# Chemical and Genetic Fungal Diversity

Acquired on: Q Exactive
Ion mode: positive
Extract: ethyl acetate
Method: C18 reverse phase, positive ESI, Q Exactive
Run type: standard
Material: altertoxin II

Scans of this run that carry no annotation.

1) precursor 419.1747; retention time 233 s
m/z	RelativeIntensity (%)
419.1744	100
364.1155	1
363.1118	12
362.1039	6
324.1013	1

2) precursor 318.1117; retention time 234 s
m/z	RelativeIntensity (%)
318.1118	2
313.1061	2
296.0589	1
295.0950	15
295.0580	2
291.0928	3
290.0903	32
278.0497	15
277.0843	2
277.0484	6
273.0835	5
272.0797	100
272.0445	4
254.0686	10
254.0304	4
236.0576	4
229.0737	3
195.0281	5

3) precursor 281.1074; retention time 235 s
m/z	RelativeIntensity (%)
281.1069	20
276.1019	2
259.0946	6
258.0911	100
245.2256	2
245.0795	3
240.0802	4
226.9500	2
212.9715	1
202.0293	2
183.0650	2
161.1322	1
147.1166	1
135.1163	1
133.1008	1
121.1010	1
119.0852	1
111.1163	1
109.1010	3
107.0852	2
97.1008	3
95.0853	4
93.0696	2
83.0853	3
81.0697	3
69.0698	3
67.0542	2
57.0699	2
55.0543	2

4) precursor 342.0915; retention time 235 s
m/z	RelativeIntensity (%)
342.0921	11
320.0781	6
319.0758	56
318.0802	3
314.0554	2
302.0675	2
301.0649	12
296.0602	9
279.0516	11
278.0494	100
277.0538	6
260.0393	1
252.0713	1
250.0542	1
166.9815	4

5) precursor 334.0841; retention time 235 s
m/z	RelativeIntensity (%)
334.0845	22
312.0705	3
311.0679	27
294.0603	9
293.0574	100
289.0548	6
288.0518	76
271.0440	5
270.0641	3
270.0413	64
252.0306	7
224.0359	2
176.9841	4
158.9735	9

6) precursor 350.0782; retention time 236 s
m/z	RelativeIntensity (%)
350.0787	12
333.1677	2
327.0616	14
321.0670	2
310.0562	5
309.0522	42
305.0779	3
304.0726	5
304.0453	6
303.0641	6
291.0407	10
287.0407	5
286.0847	17
286.0364	58
273.2542	1
269.0286	7
268.0260	100
258.0652	2
250.0152	8
247.9842	5
243.9905	3
240.0312	2
229.9733	5
225.9797	2
212.9702	2
211.9633	15
207.0981	2
163.0722	7
158.9737	2
123.0436	5
107.0851	2
95.0490	2
85.0643	2
81.0697	2
74.0963	3
56.9422	1

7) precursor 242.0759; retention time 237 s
m/z	RelativeIntensity (%)
242.0759	87
223.1493	4
214.0685	4
213.0652	25
207.1373	2
201.1203	12
200.1172	100
199.1155	25
198.1125	2
186.0742	3
185.0701	14
183.0902	5
183.0650	2
182.1061	2
177.9792	5
171.1167	3
159.9691	5
155.1072	2
155.0958	6
154.0940	4
144.0544	2
143.0532	3
137.0959	4
131.9741	4
127.0280	3
123.1164	2
121.1008	3
113.0592	2
109.1009	4
107.0851	1
100.0754	3
95.0853	5
85.0645	2
81.0697	5
79.0540	2
57.0700	4

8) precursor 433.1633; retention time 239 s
m/z	RelativeIntensity (%)
433.1637	63
392.0657	7
378.0498	8
345.0169	2
336.0024	3
333.0884	1
318.1111	1
313.1072	1
295.0961	11
291.0944	2
290.0905	32
278.9821	1
277.0851	2
273.0832	8
272.0800	100
254.0690	12
247.0850	1
236.0573	4
229.0743	5
211.0639	3

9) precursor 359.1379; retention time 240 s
m/z	RelativeIntensity (%)
337.0854	1
319.0758	2
318.1120	4
313.1064	3
296.0990	2
295.0957	24
291.0937	2
290.0904	31
278.0496	5
277.0853	5
273.0834	7
272.0799	100
254.0691	11
236.0575	4
229.0739	2
211.0634	2

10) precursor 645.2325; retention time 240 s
m/z	RelativeIntensity (%)
449.1305	5
448.1278	37
419.0883	2
393.0682	10
392.0654	100
391.0577	1
374.0551	5
363.0269	2
350.0551	3
346.0186	1
345.0157	9
337.0061	2
336.0031	21
334.9954	3
322.0605	1
293.9927	1
280.0490	2
278.9819	2
180.1018	2

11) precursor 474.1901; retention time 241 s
m/z	RelativeIntensity (%)
474.1897	5
451.1738	8
434.1660	11
433.1631	89
415.1528	1
378.0500	1
338.0901	1
313.1063	1
295.0956	10
291.0938	1
290.0903	28
277.0851	2
273.0833	6
272.0798	100
254.0689	13
236.0573	4
229.0741	3
211.0637	2

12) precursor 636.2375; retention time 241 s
m/z	RelativeIntensity (%)
636.2374	100
579.1662	2
480.1591	1
472.1303	5
471.1237	2
458.1462	15
457.1437	89
456.1502	7
442.0844	10
440.1373	4
439.1330	19
438.1382	2
428.1018	1
421.1221	2
419.1751	2
415.1342	2
411.1008	1
410.0946	2
401.0806	3
400.0738	2
383.0705	2
363.1394	1
362.0692	3
303.0440	1
296.0590	2
279.0517	1
278.0494	17
277.0543	1
260.0383	1
180.1015	7
162.0906	1
138.0911	3
124.0389	4

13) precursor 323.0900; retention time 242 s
m/z	RelativeIntensity (%)
323.0868	3
313.1053	2
300.0729	5
299.0891	5
295.0954	14
294.0832	9
290.0902	31
282.0636	12
277.0793	5
276.0726	27
274.9976	2
273.0832	6
272.0799	100
258.0630	3
254.0688	11
236.0593	3
233.0675	2
229.0746	2
211.0639	2
81.0696	2

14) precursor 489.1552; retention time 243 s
m/z	RelativeIntensity (%)
449.1341	14
448.1278	38
431.1241	3
419.0889	2
413.1148	1
393.0684	11
392.0653	100
391.0569	4
389.1149	1
374.0551	5
363.0261	2
350.0546	4
349.0465	1
346.0198	1
345.0156	10
337.0055	2
336.0503	2
336.0032	22
334.9949	3
322.0612	1
293.9925	2
280.0492	2
278.9821	3
180.1013	3

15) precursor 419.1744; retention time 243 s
m/z	RelativeIntensity (%)
419.1744	100
364.1148	1
363.1118	10
362.1038	5
324.1006	1

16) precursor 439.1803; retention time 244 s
m/z	RelativeIntensity (%)
439.1794	5
421.2346	1
420.1780	16
419.1745	100
406.2264	1
363.1112	6
362.1041	7
262.1859	1

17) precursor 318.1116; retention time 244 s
m/z	RelativeIntensity (%)
318.1116	1
313.1061	2
296.0987	1
295.0957	12
291.0937	2
290.0904	29
278.0496	1
277.0838	2
273.0831	6
272.0799	100
254.0690	13
236.0576	3
229.0743	2
211.0634	2

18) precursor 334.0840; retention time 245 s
m/z	RelativeIntensity (%)
334.0838	13
312.0706	2
311.0680	23
294.0602	9
293.0575	100
289.0550	5
288.0521	64
271.0445	4
270.0416	55
252.0302	6
224.0359	1
176.9840	3
158.9736	6

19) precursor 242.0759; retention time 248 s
m/z	RelativeIntensity (%)
242.0759	71
201.1200	14
200.1174	100
199.1155	23
198.1122	2
197.0810	2
195.1381	2
183.0901	5
183.0645	2
182.1075	2
182.0893	2
181.0853	2
177.9795	2
159.9687	2
155.0961	8
154.0943	4
153.0902	4
144.0541	3
143.0531	2
141.0430	2
139.0751	3
127.0279	2
126.0629	2
126.0266	2
121.1009	2
95.0855	2
86.0962	1
81.0697	1
57.0701	3

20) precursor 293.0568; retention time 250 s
m/z	RelativeIntensity (%)
293.0582	17
289.0546	2
288.0520	25
276.0941	2
275.2005	2
275.0906	30
270.0417	19
258.0831	8
257.0801	100
252.1569	7
252.0304	2
247.0954	2
243.0653	3
239.0693	6
231.1012	4
230.0886	2
229.0853	25
225.0535	2
219.1004	2
215.0694	2
213.0899	5
211.0751	4
203.1051	2
201.0907	8
198.0674	3
197.0596	4
191.1057	2
176.9842	3
169.0634	2
158.9736	5
149.0951	1
101.0583	2
95.0844	2
95.0477	2
81.0686	2
69.0323	2

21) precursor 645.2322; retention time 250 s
m/z	RelativeIntensity (%)
449.1309	11
448.1277	80
419.0874	2
393.0681	11
392.0652	100
391.0585	2
374.0545	6
363.0251	1
350.0551	4
346.0215	1
345.0157	9
337.0050	1
336.0029	21
334.9942	3
293.9924	1
280.0494	2
278.9822	2
180.1014	1

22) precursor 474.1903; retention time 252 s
m/z	RelativeIntensity (%)
474.1896	6
451.1739	10
434.1674	12
434.1114	11
433.1633	100
415.1548	1
392.0659	3
378.0497	12
345.0163	2
338.0911	2
313.1075	1
295.0958	11
291.0933	1
290.0904	27
277.0852	2
273.0832	6
272.0799	92
254.0689	11
247.0849	1
236.0577	3
229.0737	3
211.0633	2

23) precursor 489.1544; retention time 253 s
m/z	RelativeIntensity (%)
489.1564	2
449.1314	9
448.1276	49
419.0887	2
393.0679	12
392.0651	100
391.0570	5
374.0548	5
363.0256	2
359.0301	1
350.0547	4
349.0466	1
346.0196	1
345.0155	11
337.0054	2
336.0483	1
336.0029	21
334.9948	4
322.0606	1
293.9925	2
280.0495	2
278.9817	3
180.1013	2

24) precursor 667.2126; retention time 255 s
m/z	RelativeIntensity (%)
667.2141	9
449.1310	11
448.1276	77
419.0905	1
393.0690	11
392.0653	100
374.0544	3
350.0562	2
345.0167	6
336.0436	1
336.0034	16
278.9814	1
272.0800	2
163.0236	12

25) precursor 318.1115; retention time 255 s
m/z	RelativeIntensity (%)
318.1116	1
313.1062	2
296.0991	1
295.0956	14
291.0940	2
291.0639	1
290.0903	30
278.0496	2
277.0845	3
273.0831	6
272.0798	100
254.0690	12
236.0569	3
229.0740	2
211.0637	2

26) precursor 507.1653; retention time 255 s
m/z	RelativeIntensity (%)
489.1517	1
477.1960	1
465.1248	4
464.7308	1
449.1295	9
448.1277	48
419.0897	2
393.0688	11
392.0652	100
391.0553	8
381.2172	1
374.0545	6
372.1239	1
371.1206	5
370.1213	1
350.0554	2
345.0151	8
337.0045	1
336.0027	21
334.9939	2
293.9949	1
278.9816	4
107.0810	1
69.9339	5
69.9299	2

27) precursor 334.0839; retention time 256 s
m/z	RelativeIntensity (%)
334.0838	13
312.0705	2
311.0680	24
294.0605	8
293.0574	94
289.0551	8
288.0521	100
271.0444	6
270.0416	88
252.0300	8
224.0363	2
181.9891	1
176.9840	5
167.9736	1
158.9734	12

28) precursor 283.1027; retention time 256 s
m/z	RelativeIntensity (%)
283.1022	23
278.0977	3
272.0803	1
261.0895	2
260.0867	38
259.0944	2
243.0792	6
242.0757	100
241.9690	1
227.9529	1
177.0884	2
145.1018	1
107.0864	1
97.1021	1
95.0853	1
93.0707	1
83.0865	1
81.0708	2
71.0865	1
69.0709	1
57.0710	1

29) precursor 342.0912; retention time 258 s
m/z	RelativeIntensity (%)
342.0920	13
320.0777	8
319.0758	58
318.0809	3
314.0550	1
302.0668	1
301.0657	11
297.0608	1
296.0602	9
279.0513	11
278.0494	100
277.0537	7
260.0385	1
250.0551	2
220.9742	1
184.9917	1
166.9812	4

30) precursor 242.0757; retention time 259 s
m/z	RelativeIntensity (%)
242.0756	48
227.9533	3
201.1197	14
200.1173	100
199.1154	25
183.0908	6
183.0645	1
182.1076	3
179.1060	2
177.9797	4
171.1154	2
159.9686	4
155.0964	6
154.0939	4
153.0903	5
144.0545	3
143.0527	1
141.0794	1
141.0431	1
135.0801	10
131.9738	1
127.0642	1
127.0275	3
126.0264	1
121.1008	2
109.1009	3
109.0643	1
107.0852	3
105.0694	1
97.0643	1
95.0852	4
93.0696	3
89.0596	3
81.0696	3
69.0697	2
57.0699	1
